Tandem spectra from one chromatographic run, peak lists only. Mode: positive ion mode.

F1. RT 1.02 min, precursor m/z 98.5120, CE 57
Product m/z;RA
87.0041;1000
56.9425;773
72.9372;708
57.9350;634
90.9478;224
55.9345;206
77.9988;113
71.9293;103

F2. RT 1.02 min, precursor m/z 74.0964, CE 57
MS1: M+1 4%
Product m/z;RA
74.0964;1000

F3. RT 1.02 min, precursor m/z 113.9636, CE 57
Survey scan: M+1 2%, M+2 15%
Product m/z;RA
72.9372;1000
90.9477;316
113.9637;71
55.9346;36

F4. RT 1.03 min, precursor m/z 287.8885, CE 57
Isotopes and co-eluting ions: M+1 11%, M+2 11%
Product m/z;RA
51.7270;1000
229.5612;968
224.0374;963
73.4381;927
85.0906;886

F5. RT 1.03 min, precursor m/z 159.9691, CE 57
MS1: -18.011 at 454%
Product m/z;RA
118.4353;1000
103.1493;798
51.4910;692
54.4453;680

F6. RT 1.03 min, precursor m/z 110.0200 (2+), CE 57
Product m/z;RA
65.2144;1000
75.7979;976
137.8452;909
70.4889;896
199.2157;896
79.8163;872
57.6280;792

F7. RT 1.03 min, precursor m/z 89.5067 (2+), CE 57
Product m/z;RA
134.7538;1000
168.5325;906
75.7958;892
73.7556;849
75.5091;812
52.6366;782

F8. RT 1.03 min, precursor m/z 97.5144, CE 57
Product m/z;RA
74.7804;1000
80.0541;985
91.6311;969

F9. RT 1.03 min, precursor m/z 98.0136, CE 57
Product m/z;RA
51.1027;1000
70.1730;972

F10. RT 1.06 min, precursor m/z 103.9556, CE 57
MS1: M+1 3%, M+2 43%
Product m/z;RA
62.9292;1000

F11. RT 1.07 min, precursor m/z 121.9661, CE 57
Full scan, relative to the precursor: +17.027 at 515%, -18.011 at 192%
Product m/z;RA
79.0541;1000
94.0651;752
62.9291;503
106.0648;476
121.9656;463
95.0493;394
88.0093;359
50.9032;329
106.8917;310

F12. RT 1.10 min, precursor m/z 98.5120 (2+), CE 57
Product m/z;RA
56.9424;1000
72.9372;678
87.0040;546
113.9637;469
55.9346;200
90.9475;184
57.9350;166
131.9735;123
77.9987;122
96.0091;66
108.9584;65
69.1052;62
57.9427;61
50.0325;51
107.2368;50

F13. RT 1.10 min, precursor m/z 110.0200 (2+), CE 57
Product m/z;RA
87.0041;1000
113.9637;556
72.9371;188
131.9739;158
96.0095;134
219.4552;128
77.9986;124
98.5118;104
217.1637;70
57.4855;70
61.7791;69
139.6249;69
80.0156;67
61.3885;65
54.6844;65
219.7847;64
55.4909;61
165.0642;61
81.7117;59

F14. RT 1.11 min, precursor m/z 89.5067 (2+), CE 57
Product m/z;RA
113.9637;1000
87.0041;746
131.9743;349
72.9372;338
77.9988;134
108.9583;132
96.0093;86
55.9346;73
75.4961;67
99.9480;63
98.5120;45
154.9905;26
84.5012;24
87.5057;24
115.9432;22
133.9536;21

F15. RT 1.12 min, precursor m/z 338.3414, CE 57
Product m/z;RA
338.3412;1000
321.3134;542
83.0854;507
69.0697;449
97.1010;357
83.9858;272
232.7567;267
64.0836;221

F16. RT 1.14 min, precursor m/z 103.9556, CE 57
Product m/z;RA
62.9292;1000

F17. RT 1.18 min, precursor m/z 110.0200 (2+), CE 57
Product m/z;RA
87.0041;1000
113.9637;444
77.9988;159
131.9738;140
96.0095;113
72.9371;79
90.9478;70
123.9754;62
154.3662;55
104.9101;50
63.4699;46
98.1021;45
74.7420;45
74.0120;43
129.8806;43

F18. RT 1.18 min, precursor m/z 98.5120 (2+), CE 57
Product m/z;RA
56.9424;1000
72.9372;684
87.0042;386
113.9638;326
55.9345;208
90.9475;192
77.9987;127
131.9739;124
57.9350;113
96.0086;57
105.5798;54
90.2389;49
53.8382;47
51.0859;45
106.6441;44

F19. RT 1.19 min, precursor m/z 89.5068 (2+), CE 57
Product m/z;RA
113.9637;1000
87.0041;763
72.9372;421
131.9743;362
108.9583;161
77.9989;109
75.4961;91
55.9346;89
96.0093;78
99.9481;68
98.5120;60
154.9906;39
133.9536;22

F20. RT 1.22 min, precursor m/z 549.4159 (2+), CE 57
Product m/z;RA
89.0597;1000
133.0858;589
177.1124;361
221.1380;287
406.2500;169
87.0440;155
85.1011;144
243.1511;129
199.1253;115
117.0908;104
155.0986;68
80.0544;68
229.6542;59
591.3574;50
265.1658;49
283.1763;49
97.1015;48
131.0707;47
608.3862;46
652.4031;45
327.2052;45
414.3665;43
256.4081;43
723.4305;42
275.3390;42
156.9418;42
90.9414;40
207.6381;38

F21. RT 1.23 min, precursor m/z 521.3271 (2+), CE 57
Product m/z;RA
105.0699;1000
920.5569;122
89.0598;97
79.0542;76
133.0862;62
103.0544;59
121.0645;38
95.0490;37
903.5203;34
177.1122;33
91.0541;25
147.0798;23
106.0732;22
225.1267;20

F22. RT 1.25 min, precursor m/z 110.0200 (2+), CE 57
Product m/z;RA
87.0041;1000
113.9639;426
77.9987;202
131.9744;106
72.9373;82
96.0092;81
98.5120;75
90.9478;67
55.2472;58
161.9399;55
76.4057;55
88.5209;55
50.1495;54
76.1295;47

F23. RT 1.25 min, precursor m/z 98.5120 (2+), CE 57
Product m/z;RA
56.9424;1000
72.9372;542
87.0041;475
113.9635;424
90.9477;204
55.9346;177
131.9741;127
57.9350;119
77.9988;104
96.0093;101
80.0237;59
57.9430;59
164.8603;54
53.5186;50
111.7524;48
83.3363;46

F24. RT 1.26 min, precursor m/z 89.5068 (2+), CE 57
Product m/z;RA
113.9637;1000
87.0041;809
72.9372;386
131.9743;356
108.9583;160
77.9988;125
96.0094;75
99.9480;69
55.9347;68
98.5121;65
75.4961;61
154.9898;35
133.9534;27
84.5015;25
115.9430;24
71.9294;23
87.5055;23

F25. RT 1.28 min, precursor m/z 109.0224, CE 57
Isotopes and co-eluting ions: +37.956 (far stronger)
Product m/z;RA
86.0064;1000
70.9419;211
67.0543;208
72.0215;140

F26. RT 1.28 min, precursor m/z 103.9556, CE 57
Product m/z;RA
62.9292;1000

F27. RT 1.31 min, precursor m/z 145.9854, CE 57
Product m/z;RA
62.9292;1000
118.9674;757
121.9663;698
122.9705;466
59.9304;398
60.9383;285
119.9751;175
117.9591;128
77.9408;115
116.9517;89
95.9511;65
134.9622;58
104.9520;56
63.9274;51
103.9561;46
135.9704;45
94.9437;40
100.9570;40
56.9425;38
145.9856;35
80.9399;34
86.9411;34
104.9592;32
76.9329;27
57.9353;27
72.9371;25
71.0192;25
58.9855;22

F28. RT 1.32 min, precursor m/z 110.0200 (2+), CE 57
Product m/z;RA
87.0040;1000
113.9637;391
77.9989;161
131.9742;122
96.0095;109
98.5122;100
72.9371;90
90.9479;51
89.6748;43
205.5061;42
111.5639;41
99.9474;38
87.5051;38
90.9967;37
83.8204;36
62.9493;35

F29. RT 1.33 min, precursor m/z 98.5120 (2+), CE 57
Product m/z;RA
56.9424;1000
72.9371;784
87.0039;293
90.9477;282
113.9638;276
55.9347;207
131.9747;119
57.9351;108
77.9987;63
178.5562;58
61.5645;56
76.4319;55
81.7611;54
52.2957;52
52.1824;51
92.1600;50
79.2187;48
62.6392;46
74.3631;45

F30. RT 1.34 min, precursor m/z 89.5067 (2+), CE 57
Product m/z;RA
113.9637;1000
87.0041;661
72.9372;512
131.9742;336
108.9583;161
77.9988;106
99.9481;95
55.9346;89
75.4960;83
96.0092;70
98.5119;52
154.9898;32
115.9431;26
133.9535;25
87.5050;25
71.9294;25
84.5013;24

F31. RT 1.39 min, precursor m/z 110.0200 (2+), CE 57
Product m/z;RA
87.0041;1000
113.9638;495
77.9988;212
131.9740;143
72.9370;141
96.0091;109
90.9476;75
208.4049;40
59.5731;35
65.5673;34
141.9814;33
56.6765;29

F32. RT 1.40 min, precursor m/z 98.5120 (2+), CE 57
Product m/z;RA
56.9424;1000
72.9371;726
113.9637;511
87.0041;450
90.9476;246
55.9346;225
131.9751;100
96.0092;79
77.9989;78
189.1507;75
57.9347;68
53.9982;65
59.3387;63

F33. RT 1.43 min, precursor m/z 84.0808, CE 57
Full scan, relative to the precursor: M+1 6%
Product m/z;RA
84.0810;1000
56.0496;968

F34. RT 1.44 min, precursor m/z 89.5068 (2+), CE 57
Product m/z;RA
113.9637;1000
87.0040;765
72.9371;393
131.9742;333
108.9583;149
77.9988;116
96.0094;76
55.9346;71
75.4961;66
99.9480;60
98.5121;45
154.9901;37
84.5014;34
72.0444;28
74.9977;27

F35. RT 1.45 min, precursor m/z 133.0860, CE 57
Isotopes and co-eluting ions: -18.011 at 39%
Product m/z;RA
91.9036;1000
117.5989;388
130.9315;379

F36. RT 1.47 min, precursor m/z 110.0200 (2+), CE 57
Product m/z;RA
87.0042;1000
113.9635;463
131.9741;174
72.9372;117
77.9987;92
90.9477;71
71.4128;69
63.6147;68
90.0027;65
78.4880;65
98.5120;60
67.8095;58
53.1110;57

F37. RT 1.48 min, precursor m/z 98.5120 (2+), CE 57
Product m/z;RA
56.9424;1000
72.9372;742
113.9636;350
87.0041;332
90.9479;257
55.9346;209
57.9429;87
131.9743;79
108.9585;56
73.9375;52
173.9347;51
57.9349;50
77.9988;43
79.4926;42
96.0094;41
117.3830;41
118.4211;39
90.0081;39
89.7824;38
75.7923;32

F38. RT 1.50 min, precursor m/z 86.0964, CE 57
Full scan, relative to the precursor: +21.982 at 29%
Product m/z;RA
86.0964;1000
74.0384;68

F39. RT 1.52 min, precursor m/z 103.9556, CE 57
Product m/z;RA
62.9292;1000
76.0694;76

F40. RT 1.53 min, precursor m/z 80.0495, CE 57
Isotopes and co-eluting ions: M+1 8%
Product m/z;RA
80.0495;1000
53.0389;41

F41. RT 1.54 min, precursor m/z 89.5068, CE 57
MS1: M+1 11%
Product m/z;RA
87.0041;1000
72.9372;705
77.9987;159
55.9346;129
72.0447;51
79.9429;27
77.9729;26
50.9676;25
79.0862;23

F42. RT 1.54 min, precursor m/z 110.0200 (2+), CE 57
Product m/z;RA
87.0041;1000
113.9635;504
77.9988;245
131.9744;211
72.9371;179
96.0095;143
90.9477;119
98.5123;100
85.3449;55

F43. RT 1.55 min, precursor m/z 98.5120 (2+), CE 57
Product m/z;RA
56.9424;1000
72.9371;841
87.0041;398
90.9478;344
55.9346;275
113.9636;259
57.9350;152
131.9745;92
77.9989;64
73.9378;64
57.9429;48
74.4050;41
70.8117;40
147.8381;35
62.1654;35
62.7149;34

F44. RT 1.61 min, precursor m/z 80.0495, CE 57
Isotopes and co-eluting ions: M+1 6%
Product m/z;RA
80.0495;1000
53.0388;45

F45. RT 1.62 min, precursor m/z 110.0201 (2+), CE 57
Product m/z;RA
87.0041;1000
113.9638;468
131.9741;155
72.9372;126
77.9987;89
90.9476;82
98.5120;58
87.5058;47
96.0096;44
212.2478;39
160.8699;39
77.3486;39
69.1273;38
201.3499;37
52.9765;36
133.1061;36
123.4769;36
56.4977;34

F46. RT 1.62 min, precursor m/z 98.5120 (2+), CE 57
Product m/z;RA
56.9424;1000
72.9371;816
90.9477;332
113.9637;318
87.0041;311
55.9346;240
57.9350;106
131.9743;81
57.9430;72
108.9586;63
77.9987;60
98.5123;47
53.6585;40
136.5337;37
71.2501;36
82.9584;34
53.9777;32
70.0657;32

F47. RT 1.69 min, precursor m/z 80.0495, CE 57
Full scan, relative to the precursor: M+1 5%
Product m/z;RA
80.0495;1000
53.0389;34

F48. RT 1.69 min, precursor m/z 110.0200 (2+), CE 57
Product m/z;RA
87.0041;1000
113.9637;521
77.9987;228
131.9742;167
96.0092;163
72.9370;156
98.5118;63
165.9475;59
58.3169;51
58.7917;51
118.4194;50
56.5726;47
66.5351;46

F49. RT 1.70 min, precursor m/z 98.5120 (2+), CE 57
Product m/z;RA
56.9424;1000
72.9372;854
90.9476;311
87.0040;299
113.9635;293
55.9347;220
131.9743;86
57.9350;80
57.9430;53
96.0098;44
108.9583;42
122.8230;39
162.0482;38
65.5789;38
52.6750;36
79.9418;34
111.5773;33
58.1937;33
50.5853;28

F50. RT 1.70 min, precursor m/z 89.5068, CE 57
Product m/z;RA
87.0040;1000
72.9371;501
77.9988;161
55.9347;83
72.0446;44
74.9976;29
71.9297;25

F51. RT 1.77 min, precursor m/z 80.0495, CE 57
Product m/z;RA
80.0495;1000
53.0389;35

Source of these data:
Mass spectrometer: Thermo Q Exactive HF hybrid Orbitrap
Study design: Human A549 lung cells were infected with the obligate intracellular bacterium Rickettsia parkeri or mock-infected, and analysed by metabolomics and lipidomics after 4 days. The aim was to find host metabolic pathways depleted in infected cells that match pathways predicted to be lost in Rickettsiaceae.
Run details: run type: blank
Dataset: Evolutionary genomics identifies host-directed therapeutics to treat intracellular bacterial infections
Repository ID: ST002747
